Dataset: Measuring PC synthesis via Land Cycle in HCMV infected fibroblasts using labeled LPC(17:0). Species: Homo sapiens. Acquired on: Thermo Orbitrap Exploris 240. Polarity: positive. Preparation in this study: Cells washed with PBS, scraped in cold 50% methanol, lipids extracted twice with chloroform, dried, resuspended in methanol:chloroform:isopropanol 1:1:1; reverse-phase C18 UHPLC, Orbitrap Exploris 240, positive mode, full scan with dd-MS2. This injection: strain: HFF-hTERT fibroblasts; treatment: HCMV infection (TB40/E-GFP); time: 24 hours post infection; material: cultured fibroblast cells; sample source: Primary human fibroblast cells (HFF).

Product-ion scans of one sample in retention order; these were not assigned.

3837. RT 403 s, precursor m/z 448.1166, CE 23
peak_mz,Intensity
73.0468,172
91.0574,135
149.0451,54
150.0448,39
167.0558,70
168.0559,38
202.0776,57
342.0167,63
343.0146,111
344.0159,263
360.0294,265
361.0265,484
362.0267,999
432.0866,404

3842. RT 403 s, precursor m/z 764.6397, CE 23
peak_mz,Intensity
184.0733,18
202.0779,9
482.3843,8
500.3945,47
579.5252,10
581.4540,7
623.4964,19
764.6398,999

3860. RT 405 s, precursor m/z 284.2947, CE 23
peak_mz,Intensity
284.2945,999

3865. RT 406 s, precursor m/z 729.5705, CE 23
peak_mz,Intensity
184.0731,999
711.5606,515
712.5635,20
729.5713,24

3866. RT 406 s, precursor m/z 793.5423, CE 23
peak_mz,Intensity
86.0963,24
184.0733,314
185.0768,29
542.4889,44
666.4828,510
725.5563,999
726.5633,37

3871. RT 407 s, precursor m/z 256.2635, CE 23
peak_mz,Intensity
256.1861,9
256.2632,999

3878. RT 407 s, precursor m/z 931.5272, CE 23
peak_mz,Intensity
286.9901,201
627.5330,11
628.5368,5
647.2578,8
654.5521,8
725.5532,6
931.5279,999

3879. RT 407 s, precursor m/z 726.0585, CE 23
peak_mz,Intensity
86.0964,81
146.9816,25
542.4904,310
543.4935,87
666.4828,999
667.4861,386

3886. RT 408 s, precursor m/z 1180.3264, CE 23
peak_mz,Intensity
184.0731,41
542.4926,41
666.4829,357
667.4867,120
725.5563,999
726.5599,371
727.5616,62
931.5297,28

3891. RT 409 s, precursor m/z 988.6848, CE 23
peak_mz,Intensity
115.8518,35
168.2070,34
202.0890,51
341.3063,166
353.9440,35
361.2744,31
492.8208,37
509.9741,39
599.2935,36
609.7633,33
627.5345,999
628.5370,68
774.2980,41
931.5308,73

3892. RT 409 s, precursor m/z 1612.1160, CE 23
peak_mz,Intensity
184.0730,90
542.4895,82
666.4827,462
667.4850,52
725.5560,999
726.5607,138

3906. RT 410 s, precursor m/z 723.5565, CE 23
peak_mz,Intensity
184.0730,21
185.0776,6
202.0890,5
463.2989,9
502.5000,5
520.5075,16
521.5104,10
664.4694,7
666.4837,5
693.0095,7
693.5138,65
694.0143,41
694.5135,11
723.5562,999

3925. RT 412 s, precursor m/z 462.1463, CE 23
peak_mz,Intensity
259.0500,999
375.0857,795
391.3701,957
433.1780,812
454.3396,926

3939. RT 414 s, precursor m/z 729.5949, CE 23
peak_mz,Intensity
86.0964,26
146.9817,63
184.0731,999
524.4755,24
546.4573,89
670.4490,193
711.5612,110

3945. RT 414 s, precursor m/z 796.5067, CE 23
peak_mz,Intensity
146.9818,21
184.0734,60
545.4527,51
669.4456,256
728.5190,999
729.5240,37

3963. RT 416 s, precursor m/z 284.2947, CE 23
peak_mz,Intensity
284.2947,999

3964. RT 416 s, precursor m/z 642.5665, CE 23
peak_mz,Intensity
74.0964,763
102.1278,999
165.8062,522
180.1420,630
263.3250,626
291.1816,589
303.1322,541
305.8664,543

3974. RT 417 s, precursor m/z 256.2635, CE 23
peak_mz,Intensity
256.2632,999

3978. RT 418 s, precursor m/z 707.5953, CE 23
peak_mz,Intensity
184.0731,999
185.0769,154

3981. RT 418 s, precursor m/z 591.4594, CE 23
peak_mz,Intensity
591.4590,999
591.5264,39

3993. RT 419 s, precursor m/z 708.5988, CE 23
peak_mz,Intensity
184.0733,999
185.0769,302
186.0777,147

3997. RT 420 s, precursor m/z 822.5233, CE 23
peak_mz,Intensity
146.9817,26
184.0734,25
571.4683,66
637.5188,21
695.4613,257
754.5350,999
755.5383,50

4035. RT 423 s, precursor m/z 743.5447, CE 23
peak_mz,Intensity
86.0964,26
146.9817,25
184.0732,999
476.3127,24
560.4732,34
684.4670,112
725.5756,78
743.5379,178

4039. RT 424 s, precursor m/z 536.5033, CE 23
peak_mz,Intensity
72.9130,88
77.0183,82
202.0657,148
209.1400,84
221.0844,95
262.2529,999
264.2686,293
281.0514,163
299.0617,463
301.9853,80
415.0353,174
506.4921,96
518.4929,612
536.5047,241

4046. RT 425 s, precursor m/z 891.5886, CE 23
peak_mz,Intensity
184.0732,31
301.0014,69
341.3052,211
342.3087,241
343.0487,48
343.3118,129
476.3144,65
478.3288,33
629.5499,168
630.5527,347
631.5565,999
696.4664,30
755.5401,74
785.4662,49

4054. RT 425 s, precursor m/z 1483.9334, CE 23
peak_mz,Intensity
184.0732,439
186.0759,361
274.0920,171
292.1025,299
366.1396,320
630.6181,999
720.5523,159
754.5384,351
792.6738,247
793.3030,155
954.7280,283
1157.7992,239
1408.6586,164
1448.8917,179

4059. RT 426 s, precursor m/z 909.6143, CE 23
peak_mz,Intensity
134.8560,245
202.0889,455
271.8949,282
283.0196,753
286.9911,999
366.8167,230
649.5157,481
844.6170,285
890.9478,280

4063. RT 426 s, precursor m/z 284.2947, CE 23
peak_mz,Intensity
284.2946,999

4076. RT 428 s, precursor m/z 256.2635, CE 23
peak_mz,Intensity
256.2632,999

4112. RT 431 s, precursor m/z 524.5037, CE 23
peak_mz,Intensity
140.9964,201
184.0727,318
236.0583,226
250.2529,999
306.9482,210
329.8361,218
361.3294,232
506.4928,391

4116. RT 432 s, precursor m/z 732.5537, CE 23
peak_mz,Intensity
184.0731,999
732.5530,211

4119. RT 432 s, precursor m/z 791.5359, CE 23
peak_mz,Intensity
184.0733,31
605.5498,151
606.5530,872
649.5181,94
650.5217,999

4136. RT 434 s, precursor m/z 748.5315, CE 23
peak_mz,Intensity
184.0732,999
185.0768,210
186.0777,70
359.2580,112
390.2764,41

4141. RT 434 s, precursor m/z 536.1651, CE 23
peak_mz,Intensity
149.0448,115
167.0554,85
221.0842,52
223.0635,54
239.0950,53
281.0509,327
297.0825,33
299.0616,999
341.0178,35
344.9762,31
359.0284,121
415.0365,471
503.1072,395
519.1385,65

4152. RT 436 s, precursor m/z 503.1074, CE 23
peak_mz,Intensity
73.0467,40
91.0573,43
149.0447,249
167.0553,298
221.0842,74
239.0948,127
281.0508,250
299.0615,999
341.0176,53
344.9763,127
359.0283,239
415.0364,701
416.0364,22
503.1070,163

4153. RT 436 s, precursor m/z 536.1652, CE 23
peak_mz,Intensity
149.0449,158
281.0512,134
282.0515,200
283.0480,227
284.0482,182
299.0617,390
300.0620,628
301.0591,699
302.0594,585
417.0345,285
418.0349,653
506.1054,999
520.5084,220
522.1362,181

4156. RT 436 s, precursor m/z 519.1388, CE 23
peak_mz,Intensity
73.0468,48
91.0574,36
149.0448,195
167.0554,178
221.0843,48
223.0637,68
239.0950,70
281.0510,314
299.0617,999
341.0178,40
344.9764,133
359.0286,162
415.0366,458
503.1072,47

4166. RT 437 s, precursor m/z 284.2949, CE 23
peak_mz,Intensity
284.2945,999

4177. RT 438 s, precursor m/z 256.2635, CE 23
peak_mz,Intensity
256.2633,999

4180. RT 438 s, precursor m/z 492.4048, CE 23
peak_mz,Intensity
57.0269,420
202.0658,999
238.1547,399
244.0309,386

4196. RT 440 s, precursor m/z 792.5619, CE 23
peak_mz,Intensity
184.0733,886
605.5500,76
606.5531,133
607.5566,582
651.5341,999
652.5373,55

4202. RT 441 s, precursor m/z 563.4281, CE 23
peak_mz,Intensity
563.4276,999

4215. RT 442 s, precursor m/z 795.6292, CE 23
peak_mz,Intensity
86.0964,23
146.9817,33
184.0732,999
185.0770,86
612.5043,88
654.5457,23
736.4965,133
795.6314,170

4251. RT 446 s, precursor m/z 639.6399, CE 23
peak_mz,Intensity
525.2855,999
568.0562,984
602.2582,876

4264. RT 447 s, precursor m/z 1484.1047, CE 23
peak_mz,Intensity
184.0733,992
760.5847,999
761.5883,60

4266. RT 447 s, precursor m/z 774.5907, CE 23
peak_mz,Intensity
184.0733,924
185.0770,199
186.0777,70
385.2738,999
386.2777,23
390.2768,240
633.5239,42
774.5925,240

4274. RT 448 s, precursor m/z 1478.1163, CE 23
peak_mz,Intensity
184.0732,999
185.0768,51
718.5779,31
719.5765,29
760.5848,523
761.5881,555

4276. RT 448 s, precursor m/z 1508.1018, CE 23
peak_mz,Intensity
184.0733,999
577.5188,508
578.5226,39
723.4933,75
724.4953,74
725.4969,38
734.5679,80
747.5739,47
748.5837,86
760.5846,493
761.5878,92
782.5666,255
783.5698,310
784.5791,303

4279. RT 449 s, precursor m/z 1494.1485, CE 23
peak_mz,Intensity
184.0732,999
185.0770,54
198.0886,27
734.5689,305
735.5723,257
760.5845,332
761.5881,299
782.5667,39
783.5690,21

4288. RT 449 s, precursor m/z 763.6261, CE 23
peak_mz,Intensity
184.0732,999
185.0768,350
186.0776,239
187.0816,22

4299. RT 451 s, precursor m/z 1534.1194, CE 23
peak_mz,Intensity
184.0732,999
185.0770,56
577.5181,32
603.5364,26
723.4901,49
724.4959,30
725.5000,22
760.5845,399
761.5881,365
762.5914,29
782.5661,166
783.5697,147
784.5763,126
785.5831,61

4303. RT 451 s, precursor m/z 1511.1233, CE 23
peak_mz,Intensity
184.0732,999
185.0769,67
760.5844,542
761.5876,499
762.5912,23
782.5646,35

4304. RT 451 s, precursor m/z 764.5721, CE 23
peak_mz,Intensity
102.1276,259
184.0732,999
185.0768,435
186.0776,405
187.0811,94
579.5292,21
607.3897,24
663.4536,54

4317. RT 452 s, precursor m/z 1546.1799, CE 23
peak_mz,Intensity
184.0732,999
185.0770,55
760.5848,314
761.5885,257
762.5914,20
782.5670,44
783.5699,20
786.6002,290
787.6038,286

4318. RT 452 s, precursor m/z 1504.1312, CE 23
peak_mz,Intensity
184.0732,999
744.5891,34
760.5847,925
761.5883,68
786.5997,62

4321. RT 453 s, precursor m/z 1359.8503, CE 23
peak_mz,Intensity
1359.8480,999

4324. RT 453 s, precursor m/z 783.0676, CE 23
peak_mz,Intensity
86.0963,127
146.9817,325
184.0733,467
577.5188,129
578.5220,38
599.5007,592
600.5039,225
723.4930,999
724.4965,470

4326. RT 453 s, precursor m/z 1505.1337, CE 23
peak_mz,Intensity
184.0732,999
185.0770,59
760.5846,565
761.5878,542
762.5865,21
786.6000,40
787.6030,30

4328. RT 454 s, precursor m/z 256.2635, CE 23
peak_mz,Intensity
256.1859,9
256.2632,999

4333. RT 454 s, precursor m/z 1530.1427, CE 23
peak_mz,Intensity
184.0732,999
723.4935,23
760.5845,63
761.5890,65
762.5891,29
782.5655,72
783.5701,38
784.5758,30
786.5999,844
787.6035,40

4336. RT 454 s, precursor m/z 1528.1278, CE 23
peak_mz,Intensity
184.0733,999
599.5020,59
723.4954,108
724.4971,124
760.5846,578
761.5881,64
766.5338,74
768.5944,64
782.5665,403
783.5700,568
784.5776,355
786.6010,45
808.5827,68
810.5903,46

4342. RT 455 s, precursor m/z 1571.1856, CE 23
peak_mz,Intensity
184.0732,999
198.0887,22
761.5878,22
782.5673,65
786.6002,981
787.6036,68
800.6160,42
808.5820,28
810.5977,20
811.6022,25

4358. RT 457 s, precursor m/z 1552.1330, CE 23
peak_mz,Intensity
184.0732,999
185.0770,49
625.5170,90
749.5091,250
750.5126,190
760.5846,261
761.5885,174
782.5669,129
783.5699,86
784.5776,75
786.6000,290
808.5820,839
809.5855,788
810.5928,70

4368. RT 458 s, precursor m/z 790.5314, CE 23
peak_mz,Intensity
120.9660,24
164.0083,188
184.0733,502
185.0768,187
186.0777,154
187.0811,33
352.2852,21
605.5497,999
606.5523,32
627.5352,44
649.5162,489
667.5252,22
747.4932,380
790.5357,532

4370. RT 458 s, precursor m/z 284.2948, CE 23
peak_mz,Intensity
284.2947,999

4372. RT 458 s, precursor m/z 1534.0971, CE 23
peak_mz,Intensity
164.0085,143
184.0733,606
603.5342,356
625.5138,72
649.5157,147
723.4932,103
747.4926,151
748.5844,123
760.5862,94
766.5353,661
786.5999,168
790.5349,999
791.5376,88
808.5817,175

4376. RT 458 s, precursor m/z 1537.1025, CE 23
peak_mz,Intensity
184.0733,436
341.3052,128
603.5367,45
604.5366,57
627.5343,999
628.5378,834
651.5335,65
652.5364,62
760.5842,48
768.5491,68
786.6005,164
787.6031,156
790.5369,46
791.5394,57

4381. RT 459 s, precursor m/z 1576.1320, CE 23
peak_mz,Intensity
184.0733,483
625.5157,115
626.5187,61
749.5087,290
750.5117,196
782.5668,47
783.5711,36
786.6010,119
787.6042,83
790.5355,32
808.5820,999
809.5854,869
810.5927,80
832.5815,55

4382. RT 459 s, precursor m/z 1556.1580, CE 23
peak_mz,Intensity
184.0732,999
185.0769,78
627.5341,37
786.6006,312
787.6038,389
788.5167,110
788.6076,183
790.5338,60
791.5406,37
808.5819,120
809.5861,52
810.5967,34
812.5187,199
813.5233,49

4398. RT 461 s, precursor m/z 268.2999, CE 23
peak_mz,Intensity
268.2997,999

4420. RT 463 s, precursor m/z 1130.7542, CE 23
peak_mz,Intensity
968.7000,6
1130.7533,999

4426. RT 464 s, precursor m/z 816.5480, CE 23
peak_mz,Intensity
120.9660,59
164.0083,391
184.0733,256
185.0772,49
186.0779,39
631.5649,951
633.5204,48
653.5495,117
675.5318,794
676.5350,40
693.5418,48
757.5138,339
773.5089,681
816.5482,999

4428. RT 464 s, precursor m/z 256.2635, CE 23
peak_mz,Intensity
256.2632,999

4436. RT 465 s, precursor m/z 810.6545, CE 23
peak_mz,Intensity
184.0732,999

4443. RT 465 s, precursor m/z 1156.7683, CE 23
peak_mz,Intensity
1156.7684,999

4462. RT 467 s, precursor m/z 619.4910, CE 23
peak_mz,Intensity
619.4901,999

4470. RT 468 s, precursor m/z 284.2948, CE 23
peak_mz,Intensity
284.2946,999

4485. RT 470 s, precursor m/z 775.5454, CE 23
peak_mz,Intensity
184.0732,999
185.0769,114
732.5020,24

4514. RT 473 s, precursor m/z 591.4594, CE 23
peak_mz,Intensity
397.3323,5
591.4587,999

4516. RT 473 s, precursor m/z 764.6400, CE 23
peak_mz,Intensity
102.1277,25
184.0732,999
185.0768,230
186.0776,92
264.2684,45
500.3937,24
584.5754,23
764.6396,596

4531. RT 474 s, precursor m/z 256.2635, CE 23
peak_mz,Intensity
256.2632,999

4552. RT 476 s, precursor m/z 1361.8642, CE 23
peak_mz,Intensity
1361.8638,999

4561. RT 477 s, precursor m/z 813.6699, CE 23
peak_mz,Intensity
184.0732,999
185.0769,135

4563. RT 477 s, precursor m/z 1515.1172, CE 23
peak_mz,Intensity
164.0083,109
184.0733,191
341.3051,75
605.5502,999
606.5535,87
628.5362,37
629.5500,958
630.5518,55
725.5091,41
726.5142,57
768.5507,277
769.5540,431
770.5557,251
788.6180,83

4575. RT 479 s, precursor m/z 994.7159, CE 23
peak_mz,Intensity
994.7160,999

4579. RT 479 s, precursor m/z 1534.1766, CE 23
peak_mz,Intensity
184.0732,999
746.6052,88
788.6155,984
789.6198,63
810.5963,33

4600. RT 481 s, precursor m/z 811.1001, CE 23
peak_mz,Intensity
86.0963,55
146.9817,123
184.0732,999
605.5503,56
627.5314,265
628.5355,89
751.5243,424
752.5278,175

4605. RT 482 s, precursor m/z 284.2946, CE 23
peak_mz,Intensity
284.2947,999

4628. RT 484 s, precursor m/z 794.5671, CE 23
peak_mz,Intensity
86.0964,23
120.9661,48
164.0083,388
184.0732,999
589.5543,26
611.5306,20
631.5663,91
653.5474,434
654.5433,20
735.5295,233
751.5243,422
794.5618,774

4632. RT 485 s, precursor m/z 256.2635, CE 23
peak_mz,Intensity
256.2632,999

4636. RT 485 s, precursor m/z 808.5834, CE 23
peak_mz,Intensity
86.0963,82
146.9818,85
164.0078,38
184.0733,898
504.3413,38
506.3551,33
526.2889,80
603.5348,53
625.5161,367
667.5569,59
749.5019,521
765.5330,56
776.5525,60
808.5760,999
